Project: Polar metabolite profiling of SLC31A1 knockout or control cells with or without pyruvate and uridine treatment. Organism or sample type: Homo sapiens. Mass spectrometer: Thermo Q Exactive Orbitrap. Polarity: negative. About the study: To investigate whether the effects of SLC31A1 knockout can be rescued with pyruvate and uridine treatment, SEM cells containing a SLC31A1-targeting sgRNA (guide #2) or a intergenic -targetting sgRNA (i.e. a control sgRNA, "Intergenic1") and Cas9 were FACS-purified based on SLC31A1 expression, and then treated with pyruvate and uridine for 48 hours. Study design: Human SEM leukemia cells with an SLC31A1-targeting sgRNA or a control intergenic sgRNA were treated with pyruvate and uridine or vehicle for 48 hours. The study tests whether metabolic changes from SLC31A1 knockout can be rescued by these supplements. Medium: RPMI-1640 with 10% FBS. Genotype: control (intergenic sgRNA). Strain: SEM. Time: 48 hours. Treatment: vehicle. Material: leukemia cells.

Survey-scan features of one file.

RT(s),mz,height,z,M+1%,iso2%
1092,746.747,2.3e5,-,-,-
1092,832.715,2.2e5,-,-,-
1092,668.765,1.9e5,-,-,-
1092,648.770,1.4e5,1,27,-
1092,852.715,1.2e5,-,-,-
1092,938.681,1.1e5,-,-,-
1092,774.733,1.0e5,-,-,-
1092,924.683,8.9e4,-,-,-
1093,375.869,7.5e5,1,12,-
1093,356.375,8.2e4,-,-,-
1094,522.806,1.1e6,1,7,9
1094,408.856,1.0e6,-,-,-
1094,562.801,6.6e5,1,7,11
1094,840.706,5.4e5,-,-,-
1094,734.738,3.6e5,1,20,-
1094,681.757,1.8e5,1,29,-
1094,754.738,1.4e5,-,-,-
1094,595.786,1.3e5,1,27,-
1094,701.753,1.3e5,-,-,-
1094,415.859,1.1e5,-,-,-
1094,674.272,1.0e5,-,-,-
1095,312.876,3.4e5,-,-,-
1095,432.874,1.4e5,-,-,-
1095,342.884,1.2e5,-,-,-
1095,575.789,1.1e5,-,-,-
1095,469.824,9.5e4,-,-,-
1095,481.830,7.8e4,-,-,-
1095,284.899,4.6e5,-,-,-
1095,363.860,4.0e5,-,-,-
1095,309.894,2.0e5,-,-,-
1095,326.909,1.9e5,-,-,-
1095,962.644,1.2e5,-,-,-
1095,293.899,1.1e5,-,-,-
1095,603.772,9.5e4,-,-,-
1095,500.824,8.5e4,-,-,-
1095,498.845,8.2e4,-,-,-
1095,629.776,7.9e4,-,-,-
1095,538.837,7.7e4,-,-,-
1096,269.901,1.9e5,-,-,-
1096,636.761,1.2e5,1,48,-
